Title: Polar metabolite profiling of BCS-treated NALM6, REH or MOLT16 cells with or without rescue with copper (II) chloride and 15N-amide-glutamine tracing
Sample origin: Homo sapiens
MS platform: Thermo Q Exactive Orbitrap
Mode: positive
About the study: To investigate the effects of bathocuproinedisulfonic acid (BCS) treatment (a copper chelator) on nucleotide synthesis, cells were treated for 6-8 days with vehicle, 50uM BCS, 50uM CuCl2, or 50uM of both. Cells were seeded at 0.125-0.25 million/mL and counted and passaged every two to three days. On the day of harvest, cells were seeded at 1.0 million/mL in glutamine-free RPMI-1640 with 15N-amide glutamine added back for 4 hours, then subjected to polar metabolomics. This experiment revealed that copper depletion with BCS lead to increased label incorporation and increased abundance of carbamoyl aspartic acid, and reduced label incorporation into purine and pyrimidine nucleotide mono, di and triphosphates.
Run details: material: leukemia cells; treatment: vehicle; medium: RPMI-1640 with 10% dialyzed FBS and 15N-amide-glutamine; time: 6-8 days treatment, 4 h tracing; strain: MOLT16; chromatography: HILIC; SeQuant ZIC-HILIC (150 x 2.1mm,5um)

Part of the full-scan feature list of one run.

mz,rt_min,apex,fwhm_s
223.101,7.09,2.8e5,38
85.028,7.09,2.7e5,76
299.085,7.09,2.6e5,31
183.062,7.09,1.4e5,22
456.916,7.09,1.0e5,13
310.123,7.09,1.0e5,10
103.039,7.12,7.2e5,34
120.061,7.12,3.3e5,31
119.090,7.12,2.3e5,41
721.503,7.12,2.3e5,60
367.133,7.12,2.0e5,15
413.140,7.12,1.8e5,15
140.002,7.12,1.5e5,26
121.063,7.12,1.5e5,19
396.160,7.12,1.5e5,12
168.077,7.12,1.2e5,18
165.088,7.12,1.2e5,16
223.043,7.12,9.8e4,15
351.082,7.12,8.8e4,10
156.077,7.12,6.7e4,7
440.942,7.14,4.2e5,18
804.940,7.14,2.5e5,12
146.165,7.14,2.1e5,22
161.165,7.14,1.6e5,20
393.149,7.14,1.6e5,13
384.085,7.14,1.5e5,42
457.303,7.14,1.1e5,51
438.220,7.14,8.4e4,20
933.979,7.14,7.6e4,7
506.257,7.14,7.5e4,12
196.109,7.14,7.3e4,12
436.142,7.17,3.9e5,13
327.081,7.17,2.4e5,29
309.068,7.17,2.0e5,16
206.078,7.17,1.7e5,25
408.970,7.17,1.7e5,9
366.074,7.17,1.5e5,64
232.042,7.17,1.2e5,32
151.097,7.17,8.8e4,51
270.147,7.17,8.2e4,10
295.052,7.19,6.0e5,15
166.098,7.19,5.6e5,19
181.029,7.19,3.4e5,26
173.201,7.19,3.1e5,44
383.101,7.19,1.7e5,15
339.128,7.19,9.4e4,20
518.257,7.19,8.3e4,10
176.140,7.19,7.9e4,13
345.139,7.21,2.5e5,13
124.024,7.21,2.2e5,22
267.058,7.21,1.1e5,10
181.098,7.21,1.1e5,35
350.058,7.24,3.7e5,15
444.379,7.24,2.9e5,87
164.092,7.24,2.6e5,18
157.097,7.24,1.3e5,17
214.032,7.26,7.3e5,13
417.113,7.26,4.5e5,26
278.074,7.26,4.2e5,13
367.004,7.26,3.5e5,12
243.110,7.26,3.3e5,12
241.154,7.26,2.9e5,23
272.087,7.26,2.6e5,15
504.071,7.26,2.4e5,12
373.123,7.26,2.1e5,20
88.112,7.26,1.9e5,15
190.084,7.26,1.8e5,9
342.091,7.26,1.5e5,7
257.185,7.26,1.4e5,10
476.036,7.26,1.4e5,9
773.065,7.26,1.3e5,7
227.103,7.26,1.3e5,12
267.097,7.26,1.2e5,10
75.076,7.29,9.4e5,20
371.053,7.29,9.3e5,12
149.071,7.29,9.0e5,16
227.066,7.29,8.3e5,15
409.084,7.29,7.2e5,12
385.086,7.29,6.0e5,16
286.102,7.29,5.9e5,13
317.096,7.29,5.6e5,15
201.051,7.29,5.4e5,15
298.052,7.29,4.4e5,15
329.097,7.29,4.1e5,20
117.068,7.29,3.1e5,19
296.086,7.29,3.1e5,12
447.135,7.29,2.9e5,12
310.066,7.29,2.8e5,12
653.102,7.29,2.6e5,9
268.092,7.29,2.5e5,15
437.079,7.29,2.5e5,19
441.160,7.29,2.2e5,13
140.034,7.29,2.1e5,20
416.128,7.29,2.0e5,10
128.071,7.29,1.8e5,85
261.144,7.29,1.8e5,7
121.076,7.29,1.8e5,20
388.134,7.29,1.8e5,12
345.091,7.29,1.7e5,9
453.161,7.29,1.7e5,9
